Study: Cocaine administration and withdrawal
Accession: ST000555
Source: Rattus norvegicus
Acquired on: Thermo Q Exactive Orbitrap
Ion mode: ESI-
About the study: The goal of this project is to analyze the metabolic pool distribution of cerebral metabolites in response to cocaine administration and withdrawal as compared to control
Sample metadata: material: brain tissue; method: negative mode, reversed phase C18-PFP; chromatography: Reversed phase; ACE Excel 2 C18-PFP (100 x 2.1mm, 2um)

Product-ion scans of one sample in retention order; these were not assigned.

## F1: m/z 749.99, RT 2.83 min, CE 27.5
mz,intensity
563.37,37
585.32,22
594.80,28
625.75,23
635.15,128
647.92,30
656.99,103
657.85,39
666.39,71
667.44,35
685.63,38
688.35,55
689.24,30
709.71,43
710.47,124
711.41,41
719.05,870
719.93,129
728.14,999
728.93,197
731.47,147
732.42,111
740.89,333

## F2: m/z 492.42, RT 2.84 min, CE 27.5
mz,intensity
166.17,32
166.95,131
168.08,46
183.94,34
204.83,22
281.35,85
297.25,46
304.07,27
311.27,47
352.30,24
354.69,294
355.51,43
356.25,69
365.17,213
374.33,647
375.35,20
424.40,232
430.00,68
430.69,637
446.21,30
447.56,56
448.29,75
449.28,234
458.98,63
465.70,29
466.86,23
470.66,27
471.69,999
472.51,115
473.56,70
474.60,128
475.64,46
476.28,26
477.96,238
480.38,198
481.15,21

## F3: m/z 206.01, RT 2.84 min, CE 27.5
mz,intensity
161.88,999

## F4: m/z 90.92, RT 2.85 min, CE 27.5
mz,intensity
58.99,55
71.00,85
88.88,20
90.96,999

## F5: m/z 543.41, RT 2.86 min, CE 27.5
mz,intensity
198.01,35
354.69,21
445.50,37
453.64,57
454.40,23
503.09,40
507.11,61
524.19,83
525.03,110
525.97,63
527.18,194
531.38,999
534.65,48
535.70,473
536.44,62

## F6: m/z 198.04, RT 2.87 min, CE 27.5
mz,intensity
181.04,999

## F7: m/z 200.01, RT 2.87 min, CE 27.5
mz,intensity
182.10,259
182.97,999

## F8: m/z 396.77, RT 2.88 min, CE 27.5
mz,intensity
181.04,22
198.13,999

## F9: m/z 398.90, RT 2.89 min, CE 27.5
mz,intensity
180.98,21
197.97,999
199.01,695
200.07,251

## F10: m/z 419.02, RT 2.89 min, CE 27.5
mz,intensity
181.00,145
197.97,999
198.99,47
285.07,44
376.16,54
377.20,53
401.11,129
402.15,23

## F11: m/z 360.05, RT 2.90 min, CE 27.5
mz,intensity
197.97,243
240.15,22
269.91,999
300.12,53
312.04,498
341.93,45

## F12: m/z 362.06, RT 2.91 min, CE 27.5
mz,intensity
197.97,57
198.97,62
200.07,247
242.03,30
269.99,160
271.05,476
272.00,999
301.04,32
302.02,65
312.27,55
313.10,312
314.03,563
343.09,30
344.06,41

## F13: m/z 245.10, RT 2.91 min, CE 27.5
mz,intensity
201.07,999

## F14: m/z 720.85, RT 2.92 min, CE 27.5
mz,intensity
270.06,240
294.10,28
312.03,121
360.00,999

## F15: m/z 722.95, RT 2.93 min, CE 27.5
mz,intensity
269.95,235
271.03,73
294.08,27
312.06,88
313.13,33
359.98,999
361.01,413
362.13,33

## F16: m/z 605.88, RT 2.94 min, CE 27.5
mz,intensity
198.11,134
269.95,166
312.02,70
360.03,999
574.90,33

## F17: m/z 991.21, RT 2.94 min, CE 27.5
mz,intensity
482.36,274
483.42,76
744.08,25
745.02,46
827.90,46
836.88,62
837.61,77
876.85,87
877.75,26
885.45,90
894.26,35
910.97,21
917.80,21
932.76,37
958.25,20
964.25,42
967.25,430
968.15,164
972.86,148
973.54,254
974.19,203
975.83,558
976.57,999
977.56,28
982.07,64

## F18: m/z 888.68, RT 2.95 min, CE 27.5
mz,intensity
737.09,491
737.91,85
746.05,67
768.09,21
777.12,168
777.92,34
785.97,367
786.63,355
870.62,999
871.46,309
879.45,73

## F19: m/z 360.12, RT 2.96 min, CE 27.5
mz,intensity
198.01,223
270.04,999
282.11,24
300.06,48
312.02,365
324.10,66
342.11,65

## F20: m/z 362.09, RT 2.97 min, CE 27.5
mz,intensity
198.01,53
199.04,91
200.11,233
270.04,167
271.05,507
272.02,999
284.11,25
301.02,28
302.13,66
311.95,25
313.01,221
314.10,479
325.04,46
326.03,84
343.01,60
344.07,86

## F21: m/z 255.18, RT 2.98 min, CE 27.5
mz,intensity
211.20,65
212.09,292
213.09,42
240.05,999
241.06,164
255.09,91

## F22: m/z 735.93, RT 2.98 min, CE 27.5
mz,intensity
270.01,240
312.03,97
359.57,108
360.20,999
623.25,39
624.72,24

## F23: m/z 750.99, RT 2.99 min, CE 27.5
mz,intensity
255.07,374
375.12,999
631.01,20

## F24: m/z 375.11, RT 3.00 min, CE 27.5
mz,intensity
241.03,24
255.05,999

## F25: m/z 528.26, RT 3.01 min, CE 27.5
mz,intensity
334.15,304
335.23,74
348.17,31
366.19,999
367.27,151
390.20,56
408.10,27
438.29,47
496.22,21

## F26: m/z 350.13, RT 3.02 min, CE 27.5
mz,intensity
306.17,999
332.09,30

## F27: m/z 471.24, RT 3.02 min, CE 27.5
mz,intensity
233.15,67
265.22,22
277.04,45
279.06,20
309.06,999
310.21,52
333.10,21
350.84,22
372.10,33
452.11,20
453.13,31

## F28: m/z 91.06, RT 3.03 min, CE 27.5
mz,intensity
59.03,81
70.97,78
88.95,43
90.97,999

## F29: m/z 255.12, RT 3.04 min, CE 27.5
mz,intensity
86.19,24
87.01,86
88.12,22
133.97,31
141.13,32
168.03,27
170.15,21
178.89,34
181.06,61
183.28,23
184.06,74
194.94,88
210.21,129
211.07,74
212.00,999
213.03,245
215.45,42
222.10,49
222.92,29
226.08,42
235.84,89
236.79,224
237.94,32
240.05,888
241.24,159
254.79,33
255.42,289

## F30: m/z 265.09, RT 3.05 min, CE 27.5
mz,intensity
152.05,43
194.02,999
195.02,106
205.98,128
223.06,42
237.06,28
